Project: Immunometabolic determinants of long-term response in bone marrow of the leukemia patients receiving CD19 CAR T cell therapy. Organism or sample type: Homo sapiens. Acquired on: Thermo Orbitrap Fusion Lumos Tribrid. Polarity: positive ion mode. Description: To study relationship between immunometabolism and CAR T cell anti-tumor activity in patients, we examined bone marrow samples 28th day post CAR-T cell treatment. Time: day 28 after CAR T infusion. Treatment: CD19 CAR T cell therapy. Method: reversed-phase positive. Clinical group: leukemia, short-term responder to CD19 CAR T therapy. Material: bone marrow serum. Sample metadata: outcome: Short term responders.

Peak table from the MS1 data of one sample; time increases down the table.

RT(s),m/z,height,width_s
680,188.979,7.7e5,22
681,491.371,4.3e6,3
681,143.959,2.1e6,76
681,337.163,1.9e6,13
681,519.404,1.5e6,8
681,423.199,1.3e6,11
681,409.220,1.3e6,13
681,455.225,1.2e6,8
681,490.302,1.2e6,20
681,788.553,1.2e6,5
681,379.173,1.2e6,8
681,266.139,1.2e6,16
681,179.107,1.2e6,19
681,467.262,1.2e6,12
681,789.550,1.1e6,6
681,299.258,1.1e6,2
681,498.452,1.0e6,4
681,369.189,1.0e6,15
681,532.312,9.9e5,23
681,111.080,9.8e5,27
681,183.102,9.2e5,24
681,114.091,9.2e5,24
681,270.103,8.8e5,7
681,102.508,8.8e5,6
681,283.154,8.1e5,6
681,318.191,4.1e6,29
681,346.222,4.0e6,24
681,434.275,2.3e6,11
681,432.259,2.0e6,28
681,439.230,1.9e6,9
681,475.377,1.6e6,6
681,121.101,1.4e6,25
681,281.247,1.2e6,3
681,339.141,1.2e6,10
681,341.195,1.1e6,10
681,469.241,1.1e6,10
681,416.228,1.0e6,11
681,386.218,9.5e5,16
681,520.312,9.4e5,14
681,136.022,9.2e5,31
681,408.260,8.6e5,17
681,460.254,8.3e5,17
681,562.358,7.7e5,4
682,395.220,5.6e6,4
682,390.249,3.5e6,15
682,420.259,3.0e6,13
682,616.463,2.3e6,8
682,575.467,2.1e6,5
682,392.228,2.0e6,12
682,367.173,2.0e6,12
682,378.212,1.9e6,19
682,374.217,1.8e6,26
682,464.285,1.7e6,21
682,448.291,1.7e6,26
682,664.458,1.6e6,12
682,462.270,1.5e6,13
682,360.202,1.5e6,30
682,478.301,1.5e6,14
682,448.254,1.4e6,16
682,432.296,1.3e6,30
682,294.134,1.3e6,15
682,304.176,1.3e6,28
682,351.178,1.3e6,15
682,325.163,1.2e6,9
682,780.146,1.2e6,5
682,316.176,1.2e6,14
682,311.147,1.2e6,15
682,492.281,1.2e6,15
682,399.199,1.1e6,11
682,593.477,1.0e6,8
682,325.126,9.2e5,8
682,406.280,9.0e5,12
682,476.322,8.7e5,14
682,425.179,8.7e5,7
682,557.457,8.5e5,4
682,489.356,8.5e5,5
682,422.275,8.4e5,12
682,446.239,8.1e5,13
682,425.252,8.0e5,5
682,350.326,7.8e5,5
683,381.189,2.4e6,14
683,348.202,1.9e6,14
683,462.306,1.6e6,19
683,758.373,1.4e6,3
683,434.239,1.2e6,13
683,423.236,1.2e6,14
683,575.256,1.0e6,18
683,119.085,1.0e6,16
683,344.243,1.0e6,21
683,610.504,9.6e5,7
683,518.297,9.4e5,11
683,504.281,9.4e5,13
683,515.371,9.3e5,4
683,465.246,9.3e5,11
683,266.166,9.0e5,7
683,346.186,9.0e5,19
683,502.301,8.3e5,28
683,362.254,7.9e5,11
683,526.377,7.7e5,6
683,360.238,3.0e6,25
